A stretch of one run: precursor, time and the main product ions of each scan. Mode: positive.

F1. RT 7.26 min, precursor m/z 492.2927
98.974|23
104.096|22
142.012|24
154.994|138
184.054|87
198.027|22
320.297|999
321.299|278
322.304|34
331.093|22
338.306|290
339.311|96
355.282|31
418.261|119
419.269|37
474.287|80
475.282|33
492.293|195

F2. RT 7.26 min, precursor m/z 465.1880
98.974|31
154.994|63
178.926|23
183.028|29
184.053|24
260.046|21
294.283|385
295.288|111
309.087|75
312.294|117
353.074|26
392.254|41
409.132|155
410.135|48
448.266|60
449.271|21
463.249|60
465.188|999

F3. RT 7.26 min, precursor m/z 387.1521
104.094|165
119.074|389
135.074|140
136.068|132
136.917|134
145.080|143
167.970|143
173.081|151
174.998|999
192.931|158
199.128|127
216.965|147
227.021|237
231.051|233
289.034|130
302.183|136
321.179|193
331.096|305

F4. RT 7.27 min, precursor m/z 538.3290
104.096|221
124.986|85
166.046|26
184.054|999
185.056|91
258.084|29
355.284|41
520.326|44
521.321|24
522.325|21
536.347|22
538.328|257

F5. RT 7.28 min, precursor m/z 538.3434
104.099|273
105.102|26
124.990|58
166.048|51
184.059|999
185.061|85
258.090|30
355.291|47
520.336|61
538.343|211

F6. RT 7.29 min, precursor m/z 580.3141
95.078|190
99.036|134
115.030|352
140.059|208
155.001|240
184.059|272
189.061|999
251.011|252
269.017|153
294.291|866
295.293|160
307.270|166
341.277|186
392.260|650
393.264|260
395.284|140
439.306|904
440.309|396

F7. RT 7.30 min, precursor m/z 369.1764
103.047|20
104.051|34
105.060|22
107.076|143
115.045|24
117.060|42
119.076|999
120.079|60
133.053|125
135.069|102
137.082|22
159.105|77

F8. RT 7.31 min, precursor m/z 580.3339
99.040|112
115.036|360
124.070|151
173.074|204
184.066|348
189.069|585
190.074|121
209.012|172
251.019|211
267.250|234
294.304|412
307.282|119
392.275|739
393.282|160
393.321|113
395.298|290
439.324|999
440.326|304

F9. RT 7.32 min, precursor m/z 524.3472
104.101|100
124.995|87
155.005|31
156.007|28
163.008|37
166.056|37
184.066|999
185.068|49
240.087|29
258.103|41
267.257|45
341.291|260
342.292|62
354.286|38
506.343|29
521.317|87
522.326|95
524.351|110

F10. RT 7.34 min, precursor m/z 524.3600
98.983|70
104.106|176
105.107|40
124.997|85
155.007|53
184.070|999
185.073|94
249.249|42
265.249|31
267.268|44
339.289|33
341.298|329
342.307|90
452.168|35
506.351|31
521.334|75
522.339|82
524.357|149

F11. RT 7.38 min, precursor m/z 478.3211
113.001|149
137.001|147
150.092|145
152.051|159
155.010|248
169.022|201
187.909|155
189.026|163
190.035|151
307.106|145
308.293|165
308.327|999
337.273|208
339.289|183
341.301|494
406.292|185
462.322|336
478.319|551

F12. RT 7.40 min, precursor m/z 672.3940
137.128|42
146.978|141
170.064|41
184.066|999
185.070|92
186.075|48
188.104|40
282.271|39
335.117|42
369.223|40
395.305|47
489.334|364
490.337|99
491.336|59
613.056|40
613.324|182
614.326|95
672.397|89

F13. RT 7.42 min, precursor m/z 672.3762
109.094|102
146.972|133
167.171|80
184.062|800
185.063|242
193.107|100
321.217|110
341.282|88
375.257|76
467.336|115
468.349|97
489.322|999
490.324|296
492.336|133
506.321|75
613.306|460
615.309|148
672.375|272

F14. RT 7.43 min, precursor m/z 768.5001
119.074|117
123.108|106
124.994|132
146.972|130
184.062|999
185.065|130
332.259|99
341.281|235
342.285|121
507.369|256
589.443|152
625.479|96
627.494|889
628.493|254
629.505|669
630.510|304
723.441|118
766.481|107

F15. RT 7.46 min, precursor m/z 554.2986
95.078|42
97.092|28
98.976|52
106.040|30
154.997|165
173.007|123
242.018|21
295.279|25
296.279|22
336.297|32
369.306|999
369.359|36
370.309|241
371.313|57
382.301|122
383.302|40
449.264|39
450.256|22

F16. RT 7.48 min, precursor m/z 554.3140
95.081|21
98.978|72
106.044|21
155.003|218
173.011|148
186.006|20
295.283|26
369.316|999
370.318|305
371.321|34
382.311|138
383.315|33
449.277|52
450.278|24

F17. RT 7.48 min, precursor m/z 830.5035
104.101|58
146.972|150
184.063|621
505.245|44
505.336|43
516.212|58
547.378|76
647.447|999
648.453|363
649.468|94
650.480|44
771.434|603
772.437|264
772.518|46
773.446|127
774.448|44
828.501|56
830.503|598

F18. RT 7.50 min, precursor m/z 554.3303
98.981|64
106.047|31
155.006|233
173.016|151
186.012|22
295.292|34
336.315|24
369.326|999
370.328|240
371.333|58
382.320|137
383.324|37
449.291|63

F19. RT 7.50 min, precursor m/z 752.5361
109.097|67
119.081|84
133.097|103
157.096|65
171.113|67
184.069|283
185.129|70
203.174|125
269.218|80
294.307|95
307.291|181
330.269|69
361.264|999
362.267|205
389.293|66
392.280|283
611.522|132
612.525|67

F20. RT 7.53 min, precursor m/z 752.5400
109.098|80
133.097|79
143.083|68
147.112|75
169.022|90
184.068|254
203.175|147
269.220|88
294.307|138
307.293|186
341.295|172
361.265|999
362.267|247
389.297|96
392.282|386
393.288|71
611.528|123
612.530|112

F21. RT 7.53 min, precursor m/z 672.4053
124.997|53
146.979|232
184.070|999
185.073|77
186.078|42
357.099|45
419.245|56
467.357|146
468.362|71
486.359|41
489.344|822
490.346|245
491.344|83
613.335|462
614.336|184
615.341|72
670.388|70
672.406|207

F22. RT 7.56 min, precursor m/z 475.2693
123.112|22
129.093|18
133.090|17
134.979|286
147.119|15
150.944|21
169.021|22
176.990|24
209.013|169
341.297|385
342.300|109
343.307|20
381.287|84
382.292|21
434.289|17
443.245|32
457.259|61
475.268|999

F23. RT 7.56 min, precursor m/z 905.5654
112.997|73
169.022|999
170.027|48
171.027|26
184.068|70
187.032|86
267.261|28
341.298|959
342.300|204
343.302|32
435.277|417
436.279|81
437.280|28

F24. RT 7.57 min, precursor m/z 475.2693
112.999|25
117.089|18
123.114|24
134.979|255
135.981|26
176.989|23
209.014|209
210.015|20
220.945|18
341.297|510
342.300|123
343.304|44
381.290|85
382.289|41
443.244|46
457.259|65
458.264|19
475.269|999

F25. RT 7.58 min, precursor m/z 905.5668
112.998|74
169.023|989
170.026|48
184.068|46
187.032|97
267.263|26
341.298|999
342.301|191
435.278|385
436.281|95
437.283|21

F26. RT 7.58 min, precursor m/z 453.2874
94.987|35
97.098|21
109.099|27
112.997|553
169.023|999
170.026|55
187.032|100
267.262|26
285.273|26
341.298|999
342.301|197
343.304|29

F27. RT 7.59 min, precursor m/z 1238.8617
184.070|999
185.072|73
186.074|22
603.527|23
782.545|44
783.551|38
786.582|438
787.584|214
788.589|45

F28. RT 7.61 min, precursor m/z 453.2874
95.083|23
112.998|657
169.023|956
170.027|46
187.033|77
267.263|22
285.273|30
341.298|999
342.301|178
343.302|36

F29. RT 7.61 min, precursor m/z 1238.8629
184.070|999
185.072|71
603.520|20
782.547|51
783.551|40
786.582|437
787.585|199
788.587|54

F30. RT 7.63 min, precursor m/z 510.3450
98.982|25
109.099|30
112.997|65
123.110|35
124.015|32
155.007|63
169.023|136
216.059|40
285.270|26
295.294|25
338.336|181
339.340|33
341.297|246
342.306|34
369.329|999
370.332|222
371.337|34
449.289|51

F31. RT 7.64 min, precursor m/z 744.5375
109.102|47
135.114|46
137.133|55
147.115|62
175.144|69
177.158|44
184.070|438
263.233|87
265.245|66
267.262|62
306.269|90
310.302|52
339.284|42
341.296|60
603.521|999
604.523|441
604.622|40
605.528|129

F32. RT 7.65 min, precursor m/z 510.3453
95.081|25
98.980|27
109.099|26
112.998|33
155.008|62
169.023|74
173.018|33
216.060|40
295.294|23
313.300|25
338.334|215
339.338|45
341.299|59
369.329|999
370.332|292
371.333|31
449.291|26

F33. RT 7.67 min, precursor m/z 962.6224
155.006|53
184.068|90
198.051|61
216.057|75
336.930|62
338.331|178
341.298|146
354.937|86
369.328|999
369.384|55
370.332|296
370.379|48
449.292|106
492.332|222
493.340|50
510.345|775
511.348|315
659.198|49

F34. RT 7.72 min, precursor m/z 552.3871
104.104|219
105.106|22
124.996|64
166.059|26
184.069|999
185.071|94
258.102|38
285.945|21
369.325|68
370.331|33
534.376|89
535.376|24
552.388|201

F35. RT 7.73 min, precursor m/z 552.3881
104.105|149
105.108|24
124.997|62
184.069|999
185.072|58
258.104|21
369.327|52
534.379|55
535.379|34
552.386|192

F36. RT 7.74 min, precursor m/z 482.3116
109.099|120
114.088|69
138.086|61
139.997|65
155.006|143
184.069|66
210.929|66
267.262|87
310.307|221
312.308|70
322.011|69
333.261|67
335.147|69
339.283|146
341.296|999
341.351|85
342.304|82
380.310|69

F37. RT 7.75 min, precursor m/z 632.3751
124.999|74
136.083|66
151.159|66
184.069|999
185.077|125
193.010|67
210.080|74
239.233|78
274.096|81
440.119|67
478.324|88
491.358|73
493.373|160
497.250|79
543.157|69
568.825|87
630.523|68
632.377|83

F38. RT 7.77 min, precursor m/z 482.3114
79.883|101
155.008|102
156.886|90
159.138|95
172.958|103
184.067|122
198.046|91
216.059|99
219.072|92
267.258|165
310.300|241
311.304|209
339.279|113
340.285|101
341.297|999
342.302|383
342.365|114
356.209|94

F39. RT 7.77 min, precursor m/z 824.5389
104.102|41
129.049|35
146.984|38
155.141|32
184.068|999
185.074|134
197.076|35
340.286|48
340.719|35
341.290|35
404.263|34
415.911|33
503.329|38
526.320|39
563.512|33
767.469|35
822.527|39
824.533|101

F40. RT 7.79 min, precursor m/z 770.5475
109.097|70
119.082|86
124.997|60
137.134|60
163.145|72
184.069|999
185.073|123
203.176|115
330.271|84
341.294|343
342.300|95
361.263|68
577.503|63
627.518|559
628.519|253
629.532|543
630.535|290
631.544|115

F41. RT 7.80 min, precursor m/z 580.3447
97.098|116
106.047|115
123.112|106
138.072|109
155.005|291
156.133|153
166.059|106
173.017|365
184.068|553
189.119|111
196.028|155
252.269|119
284.030|133
321.308|291
333.101|111
395.339|999
396.345|283
409.332|115

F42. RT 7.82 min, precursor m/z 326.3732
109.097|44
123.078|20
123.113|22
124.839|21
131.060|26
136.933|20
139.080|23
140.065|20
184.202|37
184.949|21
186.219|205
187.219|77
195.105|20
239.962|20
241.164|21
246.016|20
324.054|25
326.373|999

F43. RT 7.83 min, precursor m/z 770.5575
97.097|43
121.100|81
124.998|48
131.083|45
137.062|48
147.113|82
149.127|49
184.071|999
185.072|80
203.175|47
311.318|52
341.301|213
342.303|85
627.524|342
628.526|185
629.539|536
630.539|233
631.549|70

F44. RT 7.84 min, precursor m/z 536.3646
95.087|58
109.100|38
111.115|42
124.012|45
142.026|62
149.128|43
155.009|130
173.020|42
173.076|37
216.061|103
303.303|39
321.309|83
339.225|45
343.188|38
364.352|278
365.357|80
395.346|999
396.350|248

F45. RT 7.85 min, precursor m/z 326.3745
103.012|12
137.962|12
148.918|15
154.938|12
159.112|12
171.081|12
184.201|76
184.982|11
185.209|17
186.220|269
187.221|38
188.222|12
210.153|14
221.086|13
226.872|14
239.132|14
281.201|12
326.374|999

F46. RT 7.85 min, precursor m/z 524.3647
104.107|181
109.097|78
124.997|82
155.011|59
163.016|60
173.019|99
184.071|999
184.109|50
319.189|117
321.206|70
339.220|77
341.300|311
478.328|77
504.340|108
505.340|60
506.354|96
507.357|75
524.367|209

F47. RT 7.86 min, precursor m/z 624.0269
331.949|21
393.967|35
413.972|22
415.967|21
455.981|33
475.989|27
477.984|61
540.000|114
558.008|47
622.023|999
624.025|24

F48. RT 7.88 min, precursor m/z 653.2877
145.099|142
184.071|999
185.074|110
337.017|165
393.079|232
469.102|110
523.155|155
524.162|104
525.170|92
541.162|109
579.211|499
580.218|96
597.231|134
635.271|156
636.274|96
650.419|97
651.266|108
653.289|111

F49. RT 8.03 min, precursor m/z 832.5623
102.007|20
124.998|37
129.052|22
146.980|87
184.071|999
185.075|106
186.073|21
341.304|37
504.333|27
627.525|37
628.527|26
649.506|89
651.525|30
715.459|22
773.492|77
774.490|28
832.563|122

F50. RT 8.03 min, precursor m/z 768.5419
97.100|48
133.098|64
146.983|65
147.155|50
164.008|56
175.144|52
184.071|999
184.109|51
203.178|60
330.272|58
341.298|316
465.229|49
625.500|48
627.523|446
627.631|54
628.524|315
629.540|783
630.543|275

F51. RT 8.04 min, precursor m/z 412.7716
125.000|308
136.925|183
162.942|209
163.014|361
180.956|175
181.022|226
184.069|329
319.191|999
321.207|469
322.209|178
337.200|578
338.205|245
339.217|383
340.219|260
341.231|238
347.222|262
357.231|186
359.251|144

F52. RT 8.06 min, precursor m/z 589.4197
125.059|47
127.077|48
133.098|45
152.054|45
153.087|48
166.000|45
184.071|100
195.089|45
201.110|162
259.093|46
294.313|77
295.176|52
301.136|60
307.291|61
345.122|55
392.287|62
527.266|47
589.418|999

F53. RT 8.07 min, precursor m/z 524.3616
104.105|358
124.998|83
128.047|68
155.006|78
184.071|999
185.005|81
186.075|62
295.189|73
337.198|100
341.302|215
342.298|146
383.347|70
419.249|63
478.331|65
479.328|72
505.333|71
507.358|61
524.359|170

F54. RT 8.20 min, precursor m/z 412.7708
124.998|266
154.938|157
163.013|340
166.060|235
184.069|370
239.085|141
319.193|913
320.191|141
321.203|276
322.208|165
323.225|162
324.222|159
337.198|999
338.203|135
339.213|462
340.219|149
347.226|149
359.239|144

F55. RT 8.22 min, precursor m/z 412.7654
95.084|240
124.995|286
163.009|481
184.070|422
254.092|155
301.129|182
312.286|186
319.182|879
320.185|220
321.201|288
322.205|182
323.216|193
337.193|999
338.196|161
339.212|668
341.225|320
357.223|157
359.238|177

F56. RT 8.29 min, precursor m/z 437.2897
94.984|87
102.088|41
111.116|39
112.996|899
124.995|79
139.010|41
152.992|42
166.830|40
169.021|999
170.023|54
173.052|41
178.992|42
184.067|127
186.976|64
214.997|39
250.167|49
370.212|42
387.188|44

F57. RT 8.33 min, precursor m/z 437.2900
56.987|44
94.985|48
104.104|67
107.085|51
112.996|785
113.997|46
124.999|66
139.010|103
151.141|63
163.012|38
169.021|999
184.068|140
251.088|42
269.097|51
309.965|41
369.183|76
419.271|43
435.318|54

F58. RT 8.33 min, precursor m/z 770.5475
95.082|67
109.098|76
163.142|60
164.004|50
184.069|999
185.072|58
203.177|73
267.259|88
332.284|74
341.294|171
342.300|74
627.517|356
628.521|199
629.532|835
630.534|377
631.535|85
632.533|53
731.471|51

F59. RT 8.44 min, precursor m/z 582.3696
98.983|65
106.048|50
155.008|239
173.018|134
239.043|64
323.325|32
337.019|59
393.079|56
397.363|999
398.367|232
399.367|54
410.358|62
411.364|46
469.113|84
470.119|38
477.326|34
525.173|155
526.175|74

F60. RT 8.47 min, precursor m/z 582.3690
98.983|81
106.047|21
155.009|183
173.018|131
260.050|35
323.323|39
341.339|22
397.363|999
398.366|248
399.367|62
410.357|137
411.359|55
477.327|28
525.170|34

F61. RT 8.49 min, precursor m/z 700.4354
107.083|115
123.114|108
146.978|343
184.070|746
313.263|284
339.281|598
340.282|115
357.099|216
364.253|172
390.264|104
517.374|999
518.376|501
519.382|127
641.363|952
642.366|277
643.368|123
654.295|106
700.432|538

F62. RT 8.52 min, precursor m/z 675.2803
93.070|21
125.004|25
141.136|21
147.119|24
149.092|34
151.116|21
155.105|35
184.073|679
185.073|28
186.081|26
264.263|22
284.295|21
289.096|28
313.270|24
367.193|102
409.176|62
471.124|45
675.281|999

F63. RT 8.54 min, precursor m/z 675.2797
105.073|117
184.074|999
185.072|101
209.171|81
233.053|77
280.267|90
313.268|143
345.880|87
364.263|95
367.196|375
368.193|92
369.198|78
407.308|80
409.170|190
489.359|88
534.431|108
673.268|138
675.279|913

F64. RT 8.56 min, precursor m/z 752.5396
107.083|51
119.082|76
121.098|56
131.082|52
133.098|63
184.069|178
203.175|166
269.219|62
294.308|112
307.293|117
330.272|59
361.265|999
362.268|225
389.294|83
392.282|232
393.285|59
611.520|73
612.528|55

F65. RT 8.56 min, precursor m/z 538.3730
98.982|51
153.123|32
155.007|74
161.951|33
165.162|35
216.060|55
275.101|34
282.271|34
291.048|35
321.201|33
343.293|36
366.367|118
367.369|120
397.358|999
398.360|364
399.370|44
412.244|35
460.209|37

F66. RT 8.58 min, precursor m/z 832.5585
146.977|149
155.006|31
184.069|999
307.288|30
339.279|34
341.297|125
373.224|30
627.524|74
646.451|37
649.500|165
650.500|108
651.515|71
773.488|191
774.493|67
775.496|35
829.527|38
830.531|60
832.559|213

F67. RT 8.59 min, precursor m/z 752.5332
107.082|53
119.082|58
146.977|89
147.112|48
184.067|180
203.173|128
294.306|138
307.290|153
308.294|51
361.262|999
362.265|272
363.267|50
389.292|65
392.280|325
393.280|81
573.465|62
611.518|106
612.522|69

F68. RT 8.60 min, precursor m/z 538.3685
95.081|33
98.979|35
109.098|21
155.006|65
173.015|27
216.055|26
325.163|29
366.362|156
367.362|64
397.354|999
398.358|265
399.362|27

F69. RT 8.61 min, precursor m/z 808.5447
146.975|896
184.065|999
185.068|37
263.225|23
465.214|40
603.505|236
604.508|100
605.511|22
625.486|541
626.490|201
627.493|63
749.473|495
750.475|221
751.478|51
808.544|750

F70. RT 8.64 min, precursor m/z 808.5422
124.994|25
146.975|918
184.065|999
185.068|35
465.212|28
603.504|267
604.507|91
625.485|558
626.488|221
627.492|58
749.471|457
750.473|196
751.475|49
808.541|770

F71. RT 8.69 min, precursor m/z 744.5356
95.084|58
97.096|44
153.124|34
163.146|37
184.070|494
245.217|37
263.231|49
265.246|31
267.264|64
306.273|51
308.291|39
310.302|42
337.263|52
338.271|57
341.300|33
603.519|999
604.524|408
605.528|101

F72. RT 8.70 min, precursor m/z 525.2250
98.966|22
104.104|35
124.999|26
143.971|21
184.069|236
185.073|19
192.974|19
233.150|28
283.107|20
331.207|21
333.029|21
341.302|41
342.299|19
354.292|23
391.155|68
392.161|31
523.350|20
525.224|999

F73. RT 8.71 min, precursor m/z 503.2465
119.083|79
128.060|51
129.066|63
133.063|180
156.090|69
171.113|253
175.013|260
227.043|551
228.047|93
231.077|92
239.043|73
257.053|344
283.104|351
284.107|80
313.114|999
314.117|133
369.175|70
447.185|212

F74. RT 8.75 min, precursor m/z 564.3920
155.008|85
171.114|168
184.072|146
283.256|164
313.116|231
331.321|116
337.197|142
338.202|90
343.191|122
349.337|98
392.380|110
393.385|110
423.375|999
424.378|243
502.308|156
503.239|95
525.227|602
526.233|114

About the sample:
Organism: Homo sapiens
MS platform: maXis
Study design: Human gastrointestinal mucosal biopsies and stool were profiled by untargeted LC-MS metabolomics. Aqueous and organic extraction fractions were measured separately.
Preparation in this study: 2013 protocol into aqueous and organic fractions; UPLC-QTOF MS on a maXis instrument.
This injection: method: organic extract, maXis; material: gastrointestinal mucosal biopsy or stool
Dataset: Human dataset
Tags: Human, Gastrointestinal tract
MassIVE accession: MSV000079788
